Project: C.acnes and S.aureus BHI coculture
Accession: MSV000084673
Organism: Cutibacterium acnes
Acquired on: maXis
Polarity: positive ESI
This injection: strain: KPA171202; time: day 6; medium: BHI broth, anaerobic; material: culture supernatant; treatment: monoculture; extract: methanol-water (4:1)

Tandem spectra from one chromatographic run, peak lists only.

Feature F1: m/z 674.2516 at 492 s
|peak_mz|Abund [%]|
|-----|-----|
|559.2664|5|
|333.1508|19|
|332.1447|100|
|315.1226|5|
|314.1347|13|
|296.1259|8|
|244.1305|14|
|235.0929|39|
|229.1499|6|
|203.1003|5|
|185.0905|22|
|158.1011|5|
|157.0960|19|
|148.0604|5|

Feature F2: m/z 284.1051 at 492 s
|peak_mz|Abund [%]|
|-----|-----|
|241.0921|7|
|240.0908|6|
|239.1127|10|
|238.0975|25|
|220.0896|6|
|213.0664|67|
|186.1049|6|
|186.0764|19|
|185.0703|100|
|181.0729|6|
|168.0609|7|
|167.0606|47|
|156.0680|6|
|145.0654|6|

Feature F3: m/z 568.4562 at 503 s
|peak_mz|Abund [%]|
|-----|-----|
|568.4557|8|
|394.3629|6|
|370.3587|3|
|369.3541|30|
|368.3515|100|
|312.2975|9|
|311.2948|32|
|310.3097|6|
|284.1269|5|
|282.2800|7|
|230.1129|3|
|213.0831|3|
|123.1164|9|
|102.0902|10|

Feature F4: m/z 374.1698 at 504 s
|peak_mz|Abund [%]|
|-----|-----|
|357.1405|8|
|230.0978|13|
|229.0943|33|
|185.0766|11|
|184.0754|100|
|183.0890|20|
|168.0812|10|
|157.0610|8|
|156.0816|8|
|132.0981|8|
|130.0882|7|
|130.0627|13|
|104.0477|8|
|103.0563|10|

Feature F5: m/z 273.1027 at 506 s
|peak_mz|Abund [%]|
|-----|-----|
|273.1023|22|
|256.2588|4|
|230.1374|23|
|229.1315|8|
|213.0647|6|
|212.1308|5|
|197.1083|7|
|186.0751|12|
|185.0717|100|
|184.1289|4|
|173.0720|5|
|168.0679|17|
|167.0603|50|
|135.0856|4|

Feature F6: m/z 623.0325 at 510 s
|peak_mz|Abund [%]|
|-----|-----|
|623.0320|98|
|558.0163|31|
|541.0089|13|
|540.0056|100|
|477.9891|37|
|475.9929|27|
|457.9843|6|
|455.9875|22|
|415.9724|14|
|413.9774|15|
|393.9709|27|
|351.9595|9|
|331.9537|13|
|289.9428|8|

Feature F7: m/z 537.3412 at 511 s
|peak_mz|Abund [%]|
|-----|-----|
|537.3370|100|
|404.1646|6|
|391.1960|7|
|334.2149|7|
|333.1783|7|
|313.1274|6|
|292.1328|7|
|282.2811|18|
|281.2970|8|
|269.1006|7|
|256.1015|6|
|223.0703|6|
|121.0842|7|
|120.0781|6|

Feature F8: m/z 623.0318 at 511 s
|peak_mz|Abund [%]|
|-----|-----|
|623.0320|100|
|558.0164|31|
|541.0088|15|
|540.0054|98|
|477.9891|43|
|475.9938|23|
|457.9843|6|
|455.9881|25|
|415.9721|16|
|413.9769|16|
|393.9694|25|
|351.9590|9|
|331.9546|11|
|289.9425|7|

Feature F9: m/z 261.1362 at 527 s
|peak_mz|Abund [%]|
|-----|-----|
|261.1353|26|
|216.1208|7|
|216.0291|19|
|214.1402|6|
|170.0593|10|
|165.0547|8|
|144.0815|6|
|136.0758|100|
|125.0445|7|
|120.0501|11|
|119.0512|17|
|110.0646|7|
|103.0593|7|
|99.0697|7|

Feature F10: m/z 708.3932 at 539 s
|peak_mz|Abund [%]|
|-----|-----|
|705.3419|12|
|367.2123|14|
|367.1490|8|
|366.1999|14|
|335.1638|8|
|270.2443|8|
|269.1512|9|
|245.1366|12|
|244.1306|100|
|241.1564|11|
|230.1167|10|
|229.1598|15|
|169.1302|10|
|147.0755|14|

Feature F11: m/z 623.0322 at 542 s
|peak_mz|Abund [%]|
|-----|-----|
|623.0313|91|
|558.0168|32|
|541.0092|12|
|540.0062|100|
|477.9896|39|
|475.9940|20|
|457.9802|5|
|455.9868|19|
|415.9732|16|
|413.9768|18|
|393.9690|20|
|351.9594|9|
|331.9532|12|
|289.9426|6|

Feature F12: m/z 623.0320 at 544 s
|peak_mz|Abund [%]|
|-----|-----|
|623.0308|95|
|558.0172|36|
|541.0072|14|
|540.0073|100|
|477.9896|41|
|475.9946|23|
|457.9814|7|
|455.9892|20|
|415.9742|14|
|413.9768|13|
|393.9702|23|
|351.9593|9|
|331.9538|11|
|289.9442|7|

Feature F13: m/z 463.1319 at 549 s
|peak_mz|Abund [%]|
|-----|-----|
|355.0664|8|
|301.0569|15|
|300.0644|36|
|299.0614|100|
|285.0102|17|
|281.0503|22|
|227.0355|13|
|226.0430|27|
|225.0432|95|
|224.0643|17|
|223.0633|55|
|182.0418|9|
|167.0545|15|
|154.1562|8|

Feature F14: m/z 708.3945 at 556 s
|peak_mz|Abund [%]|
|-----|-----|
|706.3392|6|
|425.1704|5|
|411.1429|5|
|367.2070|5|
|366.2046|7|
|339.2108|5|
|270.2409|6|
|245.1302|14|
|244.1281|100|
|241.1561|7|
|229.1540|7|
|227.1038|8|
|213.1560|7|
|147.0785|14|

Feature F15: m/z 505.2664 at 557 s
|peak_mz|Abund [%]|
|-----|-----|
|486.3170|6|
|461.2750|5|
|336.1552|5|
|259.1710|5|
|239.1716|5|
|218.1297|9|
|202.1140|6|
|164.0676|6|
|138.0482|27|
|137.0562|12|
|136.0518|100|
|132.1019|5|
|124.1110|46|
|123.1191|13|

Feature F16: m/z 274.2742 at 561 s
|peak_mz|Abund [%]|
|-----|-----|
|274.2748|100|
|257.2698|12|
|256.2635|13|
|255.1704|8|
|230.1316|8|
|212.1048|11|
|197.1180|15|
|184.1121|9|
|180.0366|9|
|170.0862|9|
|151.0526|6|
|137.0703|7|
|126.0551|7|
|106.0857|16|

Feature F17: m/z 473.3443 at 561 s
|peak_mz|Abund [%]|
|-----|-----|
|473.3454|100|
|444.3524|7|
|432.1975|8|
|248.0844|7|
|238.1160|8|
|227.0645|9|
|211.2239|9|
|187.1074|12|
|187.0706|8|
|185.1010|8|
|185.0636|9|
|151.0772|8|
|146.0604|9|
|118.0636|8|

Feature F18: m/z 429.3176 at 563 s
|peak_mz|Abund [%]|
|-----|-----|
|429.3188|100|
|427.2534|7|
|387.1873|10|
|349.1699|6|
|271.0869|6|
|249.1568|7|
|224.0861|7|
|224.0698|6|
|184.0766|6|
|182.1276|14|
|171.0125|22|
|155.0181|6|
|137.0713|11|
|132.0983|6|

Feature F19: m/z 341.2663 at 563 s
|peak_mz|Abund [%]|
|-----|-----|
|341.2645|100|
|339.1736|6|
|298.2754|7|
|298.1804|7|
|247.1572|8|
|211.0741|7|
|193.0982|13|
|185.0668|14|
|184.0759|6|
|181.0982|7|
|180.1011|6|
|169.0615|6|
|165.1033|8|
|120.0780|6|

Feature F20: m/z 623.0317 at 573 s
|peak_mz|Abund [%]|
|-----|-----|
|623.0312|95|
|558.0162|34|
|541.0068|12|
|540.0057|100|
|477.9893|39|
|475.9943|26|
|457.9837|6|
|455.9867|17|
|415.9716|13|
|413.9767|15|
|393.9716|23|
|351.9608|9|
|331.9540|11|
|289.9430|7|

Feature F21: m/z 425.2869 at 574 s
|peak_mz|Abund [%]|
|-----|-----|
|425.2869|100|
|379.2285|2|
|362.1585|2|
|325.3296|4|
|324.3246|36|
|255.1446|2|
|249.1495|2|
|241.0615|2|
|182.0429|2|
|181.0853|2|
|168.1079|2|
|136.0764|3|
|121.0987|2|
|105.0696|2|

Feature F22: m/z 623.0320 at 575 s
|peak_mz|Abund [%]|
|-----|-----|
|623.0324|100|
|558.0169|34|
|541.0104|13|
|540.0061|99|
|477.9892|42|
|475.9934|24|
|457.9825|7|
|455.9888|19|
|415.9735|13|
|413.9771|17|
|393.9702|23|
|351.9608|9|
|331.9564|11|
|289.9438|7|

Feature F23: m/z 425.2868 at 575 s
|peak_mz|Abund [%]|
|-----|-----|
|425.2882|100|
|423.1954|2|
|333.1266|2|
|324.3259|43|
|235.0834|2|
|195.1086|2|
|194.1175|3|
|188.0666|2|
|160.0769|4|
|149.0205|3|
|139.0866|2|
|137.0956|2|
|107.0571|2|
|95.0840|2|

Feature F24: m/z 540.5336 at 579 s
|peak_mz|Abund [%]|
|-----|-----|
|540.5360|65|
|356.0697|13|
|355.0708|13|
|312.3029|18|
|311.2931|100|
|285.2969|16|
|285.0099|14|
|284.2935|48|
|284.2666|13|
|283.2630|35|
|282.2784|26|
|274.2764|18|
|257.2678|22|
|256.2656|92|

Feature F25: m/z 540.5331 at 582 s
|peak_mz|Abund [%]|
|-----|-----|
|540.5335|46|
|336.2376|6|
|312.2980|13|
|311.2945|67|
|299.3069|7|
|299.0656|6|
|284.2895|31|
|283.2629|20|
|282.2770|44|
|274.2742|8|
|257.2640|13|
|256.2633|100|
|223.0748|4|
|199.1056|4|

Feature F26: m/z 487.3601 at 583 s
|peak_mz|Abund [%]|
|-----|-----|
|487.3617|100|
|451.3389|4|
|445.3569|5|
|444.3469|13|
|444.1984|5|
|323.1382|4|
|263.0849|4|
|262.1142|5|
|215.1395|4|
|198.1500|5|
|153.1322|5|
|142.9498|3|
|132.1001|5|
|119.0873|4|

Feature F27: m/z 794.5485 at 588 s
|peak_mz|Abund [%]|
|-----|-----|
|665.4581|10|
|664.4536|28|
|663.4515|59|
|609.3944|10|
|608.3938|40|
|607.3890|93|
|552.3333|27|
|551.3257|100|
|496.2690|28|
|495.2630|91|
|439.2071|11|
|244.1289|10|
|136.0620|9|
|132.1018|40|

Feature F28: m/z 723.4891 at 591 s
|peak_mz|Abund [%]|
|-----|-----|
|686.4395|19|
|685.4357|100|
|664.4572|7|
|663.4501|15|
|609.3970|3|
|608.3947|11|
|607.3895|35|
|553.3344|4|
|552.3295|11|
|551.3276|45|
|496.2695|18|
|495.2658|48|
|440.2053|3|
|439.2039|7|

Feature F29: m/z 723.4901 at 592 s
|peak_mz|Abund [%]|
|-----|-----|
|686.4370|31|
|685.4340|100|
|664.4525|7|
|663.4500|17|
|608.3916|11|
|607.3931|32|
|553.3337|4|
|552.3304|16|
|551.3276|46|
|497.2799|3|
|496.2704|18|
|495.2646|52|
|440.2039|3|
|439.2027|9|

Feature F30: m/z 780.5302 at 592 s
|peak_mz|Abund [%]|
|-----|-----|
|664.4487|37|
|663.4504|41|
|608.3886|45|
|607.3876|96|
|552.3320|42|
|551.3307|100|
|497.2734|10|
|496.2699|26|
|495.2650|73|
|439.1916|11|
|120.1030|10|
|118.0849|17|
|116.0725|11|
|115.0839|10|

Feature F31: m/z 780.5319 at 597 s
|peak_mz|Abund [%]|
|-----|-----|
|665.4587|10|
|664.4578|21|
|663.4517|56|
|608.3945|42|
|607.3877|99|
|552.3385|30|
|551.3297|100|
|496.2673|21|
|495.2675|95|
|439.1998|14|
|430.1600|8|
|120.0998|10|
|118.0861|18|
|116.0672|14|

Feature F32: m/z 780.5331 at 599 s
|peak_mz|Abund [%]|
|-----|-----|
|664.4535|16|
|663.4501|40|
|609.3939|9|
|608.3931|25|
|607.3932|74|
|553.3322|11|
|552.3209|30|
|551.3279|100|
|496.2667|17|
|495.2652|69|
|439.2119|15|
|229.1560|8|
|118.0868|19|
|116.0717|16|

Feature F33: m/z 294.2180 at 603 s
|peak_mz|Abund [%]|
|-----|-----|
|250.1711|15|
|249.1598|100|
|247.1419|21|
|221.1648|34|
|202.1079|10|
|201.1024|76|
|193.1335|15|
|159.0650|11|
|158.0594|74|
|137.0694|10|
|134.0982|21|
|132.0420|21|
|130.0621|45|
|125.0696|23|

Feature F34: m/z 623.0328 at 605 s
|peak_mz|Abund [%]|
|-----|-----|
|623.0306|100|
|558.0166|35|
|541.0114|12|
|540.0060|95|
|477.9897|38|
|475.9933|22|
|457.9829|6|
|455.9874|19|
|415.9742|14|
|413.9769|13|
|393.9708|24|
|351.9608|8|
|331.9533|11|
|289.9443|6|

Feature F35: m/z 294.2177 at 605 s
|peak_mz|Abund [%]|
|-----|-----|
|294.2220|30|
|250.1604|8|
|249.1611|100|
|247.1458|20|
|247.1073|21|
|229.0993|13|
|221.1662|43|
|201.1004|43|
|162.0913|10|
|159.0657|14|
|158.0607|55|
|137.0688|16|
|130.0648|18|
|125.0693|23|

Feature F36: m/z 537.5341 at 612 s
|peak_mz|Abund [%]|
|-----|-----|
|300.3099|3|
|299.3051|9|
|284.2786|4|
|283.2825|16|
|282.2793|100|
|281.2947|16|

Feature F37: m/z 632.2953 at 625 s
|peak_mz|Abund [%]|
|-----|-----|
|534.1971|8|
|465.2338|7|
|327.1689|7|
|282.0894|9|
|247.0833|7|
|245.1161|9|
|230.1594|13|
|229.1529|100|
|229.1179|8|
|229.0908|14|
|211.1040|16|
|205.0993|8|
|201.0922|9|
|181.0946|6|

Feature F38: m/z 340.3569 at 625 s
|peak_mz|Abund [%]|
|-----|-----|
|340.3547|100|
|338.2807|6|
|295.1641|7|
|294.1661|9|
|293.1828|7|
|268.1934|7|
|221.0625|10|
|211.0754|6|
|163.1563|6|
|134.1011|10|
|115.0593|6|
|114.0924|6|
|109.1027|6|
|102.0902|15|

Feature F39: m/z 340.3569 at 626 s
|peak_mz|Abund [%]|
|-----|-----|
|340.3581|100|
|338.2800|5|
|295.2230|5|
|295.1695|5|
|294.1724|15|
|242.2512|8|
|233.0960|5|
|223.0688|5|
|209.1369|7|
|190.1410|4|
|158.1513|5|
|157.0859|5|
|124.1149|6|
|116.1041|5|

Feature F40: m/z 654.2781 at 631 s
|peak_mz|Abund [%]|
|-----|-----|
|610.2887|22|
|567.2632|21|
|566.2614|100|
|522.2307|8|
|483.2221|34|
|453.1787|37|
|382.1805|9|
|299.3041|29|
|283.2859|8|
|282.2766|34|
|281.2906|9|
|268.0702|12|
|244.1267|18|
|229.1534|8|

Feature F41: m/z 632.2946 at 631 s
|peak_mz|Abund [%]|
|-----|-----|
|360.1951|11|
|339.1213|8|
|314.1180|8|
|306.1402|8|
|294.1119|8|
|273.1035|8|
|230.1577|17|
|229.1533|100|
|229.1055|9|
|225.0441|8|
|183.0724|10|
|167.0842|9|
|165.1251|9|
|132.1003|7|

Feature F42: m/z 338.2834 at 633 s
|peak_mz|Abund [%]|
|-----|-----|
|338.2852|100|
|295.2780|4|
|294.1641|4|
|293.1908|4|
|268.2026|3|
|267.1939|8|
|266.1886|11|
|246.0917|3|
|245.0312|3|
|161.0609|3|
|150.0545|3|
|135.1035|5|
|134.8440|3|
|134.0961|7|

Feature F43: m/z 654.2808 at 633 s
|peak_mz|Abund [%]|
|-----|-----|
|611.2841|8|
|610.2876|22|
|568.2620|13|
|567.2633|34|
|566.2620|100|
|484.2299|9|
|483.2286|25|
|453.1795|26|
|439.1978|9|
|409.1492|8|
|299.3056|18|
|282.2767|17|
|281.2878|15|
|244.1313|21|

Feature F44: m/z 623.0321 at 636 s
|peak_mz|Abund [%]|
|-----|-----|
|623.0328|94|
|558.0170|36|
|541.0089|11|
|540.0056|100|
|477.9898|41|
|475.9936|25|
|457.9830|7|
|455.9873|20|
|415.9717|16|
|413.9774|14|
|393.9710|24|
|351.9592|8|
|331.9541|14|
|289.9438|9|

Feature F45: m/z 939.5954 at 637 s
|peak_mz|Abund [%]|
|-----|-----|
|939.5910|100|
|731.4180|3|
|694.3656|3|
|675.3376|3|
|637.3065|3|
|583.2357|3|
|581.2356|3|
|528.2966|5|
|527.2975|4|
|473.2462|4|
|471.2508|4|
|416.1811|3|
|415.1797|6|
|381.2920|3|

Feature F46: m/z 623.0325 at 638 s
|peak_mz|Abund [%]|
|-----|-----|
|623.0311|100|
|558.0155|32|
|541.0089|12|
|540.0056|100|
|477.9897|33|
|475.9954|21|
|457.9868|7|
|455.9880|19|
|415.9731|11|
|413.9773|17|
|393.9689|23|
|351.9574|9|
|331.9560|12|
|289.9411|6|

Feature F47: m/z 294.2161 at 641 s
|peak_mz|Abund [%]|
|-----|-----|
|294.2191|23|
|250.1651|21|
|249.1605|100|
|248.1490|14|
|247.1451|25|
|247.1061|9|
|221.1615|46|
|201.1020|54|
|193.1318|16|
|158.0586|45|
|137.0696|20|
|132.0444|14|
|130.0650|28|
|125.0695|36|

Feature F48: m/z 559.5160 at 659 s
|peak_mz|Abund [%]|
|-----|-----|
|559.5201|100|
|557.4462|4|
|293.2215|4|
|277.0988|5|
|270.1441|4|
|261.1114|4|
|248.0692|4|
|229.1545|3|
|214.0719|3|
|207.1176|3|
|195.1048|5|
|158.0749|4|
|156.0726|3|
|120.0814|3|

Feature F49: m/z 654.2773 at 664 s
|peak_mz|Abund [%]|
|-----|-----|
|654.2714|20|
|611.2880|12|
|610.2869|47|
|568.2482|11|
|567.2613|17|
|566.2604|100|
|483.2287|29|
|453.1761|31|
|382.1675|9|
|311.0909|9|
|282.2852|10|
|281.2897|15|
|256.1133|9|
|244.1278|16|

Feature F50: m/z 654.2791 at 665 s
|peak_mz|Abund [%]|
|-----|-----|
|654.2864|10|
|652.2557|9|
|611.2949|8|
|610.2925|30|
|568.2571|11|
|567.2698|23|
|566.2595|100|
|483.2269|26|
|455.1602|8|
|453.1734|50|
|439.2000|10|
|356.1227|9|
|310.2184|8|
|282.2766|12|

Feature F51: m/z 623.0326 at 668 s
|peak_mz|Abund [%]|
|-----|-----|
|623.0305|97|
|558.0135|26|
|541.0086|10|
|540.0054|100|
|477.9925|33|
|475.9942|23|
|457.9853|8|
|455.9872|16|
|415.9752|13|
|413.9753|21|
|393.9722|22|
|353.9530|8|
|351.9588|12|
|331.9541|14|

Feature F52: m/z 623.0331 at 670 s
|peak_mz|Abund [%]|
|-----|-----|
|623.0295|100|
|558.0146|41|
|541.0105|10|
|540.0049|100|
|477.9879|55|
|475.9952|23|
|457.9870|8|
|455.9927|13|
|415.9720|18|
|413.9735|18|
|393.9710|15|
|391.9727|8|
|351.9617|8|
|331.9513|12|

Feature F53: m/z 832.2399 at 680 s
|peak_mz|Abund [%]|
|-----|-----|
|429.0839|19|
|415.0366|24|
|373.0817|21|
|359.0255|29|
|357.0667|23|
|356.0691|33|
|355.0692|100|
|301.0587|16|
|300.0608|20|
|299.0605|72|
|285.0097|16|
|239.0941|63|
|225.0422|26|
|167.0548|46|

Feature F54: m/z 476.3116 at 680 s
|peak_mz|Abund [%]|
|-----|-----|
|433.2112|89|
|432.2058|100|
|418.2797|39|
|320.1110|28|
|294.1743|47|
|293.1059|31|
|265.1053|39|
|248.0726|31|
|237.1151|42|
|236.0625|37|
|224.0707|37|
|191.1021|55|
|168.0708|28|
|166.0831|52|

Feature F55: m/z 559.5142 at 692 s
|peak_mz|Abund [%]|
|-----|-----|
|559.5156|100|
|556.3936|5|
|515.3638|5|
|418.2549|5|
|394.1172|5|
|351.1808|5|
|329.0885|5|
|327.1041|5|
|307.1593|5|
|230.1606|5|
|230.0512|6|
|203.0929|5|
|145.0795|5|
|95.0869|6|

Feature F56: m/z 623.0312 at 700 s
|peak_mz|Abund [%]|
|-----|-----|
|623.0297|100|
|559.0179|12|
|558.0164|39|
|541.0083|17|
|540.0084|98|
|477.9884|71|
|476.0023|20|
|455.9859|25|
|415.9728|15|
|413.9805|13|
|393.9706|36|
|371.9682|13|
|351.9590|13|
|331.9560|12|

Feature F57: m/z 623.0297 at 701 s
|peak_mz|Abund [%]|
|-----|-----|
|623.0334|95|
|558.0189|28|
|541.0116|11|
|540.0070|100|
|477.9881|35|
|475.9900|21|
|455.9899|18|
|415.9758|15|
|413.9729|16|
|395.9586|11|
|393.9696|20|
|351.9549|9|
|331.9525|20|
|287.9500|8|

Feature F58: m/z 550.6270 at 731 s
|peak_mz|Abund [%]|
|-----|-----|
|550.6304|100|
|548.4551|4|
|416.2491|4|
|337.2188|4|
|325.1230|5|
|321.1653|6|
|315.1206|5|
|308.1207|4|
|306.0435|4|
|291.0897|9|
|279.1212|5|
|254.1054|5|
|125.1343|6|
|109.0998|4|

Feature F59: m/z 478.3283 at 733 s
|peak_mz|Abund [%]|
|-----|-----|
|462.3157|7|
|461.3158|24|
|460.3219|100|
|434.2044|8|
|432.2020|23|
|414.1797|7|
|393.1265|6|
|294.1610|6|
|290.0583|7|
|264.0937|7|
|262.0421|6|
|250.0835|8|
|249.0668|6|
|237.0788|10|

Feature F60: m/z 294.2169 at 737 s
|peak_mz|Abund [%]|
|-----|-----|
|294.2173|49|
|250.1623|26|
|249.1591|100|
|248.1451|14|
|247.1422|12|
|237.1202|17|
|221.1657|31|
|193.1383|9|
|191.1165|13|
|162.0931|14|
|158.0621|19|
|137.0682|18|
|125.0727|45|
|114.0317|9|

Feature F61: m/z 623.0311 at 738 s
|peak_mz|Abund [%]|
|-----|-----|
|623.0388|76|
|621.2888|14|
|558.0221|38|
|540.0081|100|
|477.9877|45|
|475.9846|22|
|455.9877|30|
|413.9871|19|
|393.9709|37|
|351.9660|12|
|290.9305|14|
|289.9447|18|
|287.9500|16|
|247.1443|12|

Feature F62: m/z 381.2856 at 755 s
|peak_mz|Abund [%]|
|-----|-----|
|381.2831|100|
|336.2273|71|
|295.1946|8|
|293.1906|10|
|292.1788|13|
|291.1687|59|
|279.1759|12|
|265.1559|10|
|237.1222|17|
|235.1071|9|
|234.1142|38|
|225.1588|12|
|206.1149|7|
|112.0745|15|

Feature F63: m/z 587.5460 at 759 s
|peak_mz|Abund [%]|
|-----|-----|
|587.5487|100|
|531.3744|7|
|530.3675|8|
|475.3139|9|
|474.3191|9|
|408.2139|5|
|362.1809|5|
|341.1996|5|
|324.1151|5|
|305.0571|7|
|247.9911|5|
|237.0844|5|
|165.0026|6|
|123.0760|6|

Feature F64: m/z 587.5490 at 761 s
|peak_mz|Abund [%]|
|-----|-----|
|587.5471|100|
|541.2193|4|
|501.2227|4|
|474.3099|7|
|419.2708|7|
|418.2470|5|
|313.2117|6|
|307.1909|4|
|266.1041|4|
|249.0766|6|
|226.0107|5|
|186.0273|3|
|172.9918|4|
|149.0556|5|

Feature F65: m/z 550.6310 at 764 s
|peak_mz|Abund [%]|
|-----|-----|
|550.6254|100|
|548.4594|5|
|547.1750|5|
|420.1469|6|
|352.1380|5|
|303.1820|6|
|298.3453|15|
|239.1254|5|
|215.0193|6|
|204.0563|5|
|187.0863|5|
|175.0320|5|
|166.0857|8|
|101.0723|7|

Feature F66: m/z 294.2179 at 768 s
|peak_mz|Abund [%]|
|-----|-----|
|294.2182|25|
|292.1995|21|
|250.1632|32|
|249.1608|100|
|237.1225|13|
|221.1655|46|
|221.1340|14|
|201.1030|24|
|193.1310|14|
|158.0605|31|
|137.0741|16|
|130.0665|19|
|125.0680|26|
|124.0723|14|

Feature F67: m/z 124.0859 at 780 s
|peak_mz|Abund [%]|
|-----|-----|
|124.0859|100|
|107.0584|18|

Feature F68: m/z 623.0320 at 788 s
|peak_mz|Abund [%]|
|-----|-----|
|623.0321|90|
|558.0175|35|
|541.0104|10|
|540.0065|100|
|477.9909|37|
|475.9941|22|
|455.9886|21|
|415.9727|13|
|413.9786|17|
|393.9702|26|
|351.9626|8|
|331.9562|9|
|329.9568|6|
|289.9444|7|

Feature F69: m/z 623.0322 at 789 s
|peak_mz|Abund [%]|
|-----|-----|
|623.0321|98|
|558.0153|31|
|541.0081|12|
|540.0076|100|
|477.9886|34|
|475.9961|22|
|457.9809|6|
|455.9874|21|
|415.9724|12|
|413.9756|18|
|393.9710|23|
|351.9587|8|
|331.9551|13|
|289.9435|9|

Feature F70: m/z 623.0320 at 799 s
|peak_mz|Abund [%]|
|-----|-----|
|623.0308|97|
|558.0164|33|
|541.0104|11|
|540.0050|100|
|477.9881|38|
|475.9937|21|
|457.9798|5|
|455.9863|19|
|415.9717|14|
|413.9754|13|
|393.9699|21|
|351.9613|8|
|331.9523|11|
|289.9410|7|

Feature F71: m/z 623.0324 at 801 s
|peak_mz|Abund [%]|
|-----|-----|
|623.0307|97|
|558.0155|34|
|541.0081|12|
|540.0052|100|
|477.9891|39|
|475.9923|22|
|457.9813|6|
|455.9861|20|
|415.9726|13|
|413.9763|15|
|393.9690|22|
|351.9599|8|
|331.9528|11|
|289.9422|6|

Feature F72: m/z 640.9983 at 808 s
|peak_mz|Abund [%]|
|-----|-----|
|622.0367|25|
|613.7464|15|
|602.0258|100|
|516.5914|16|
|414.9639|17|
|367.1345|17|
|318.1311|19|
|230.1216|26|
|229.1521|31|
|200.0802|16|
|152.0592|17|
|147.0773|21|
|116.0671|17|
|113.0633|20|

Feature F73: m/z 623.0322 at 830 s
|peak_mz|Abund [%]|
|-----|-----|
|623.0331|100|
|558.0166|33|
|541.0077|12|
|540.0070|99|
|477.9892|40|
|475.9937|23|
|457.9831|6|
|455.9879|20|
|415.9725|14|
|413.9766|14|
|393.9707|23|
|351.9602|9|
|331.9538|12|
|289.9439|6|

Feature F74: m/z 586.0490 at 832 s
|peak_mz|Abund [%]|
|-----|-----|
|586.0516|28|
|559.0230|15|
|558.0179|100|
|507.7924|6|
|475.9914|25|
|455.9908|16|
|434.0034|7|
|413.9829|8|
|393.9743|14|
|277.0282|8|
|259.1172|7|
|227.0663|12|
|182.9716|8|
|152.0588|30|
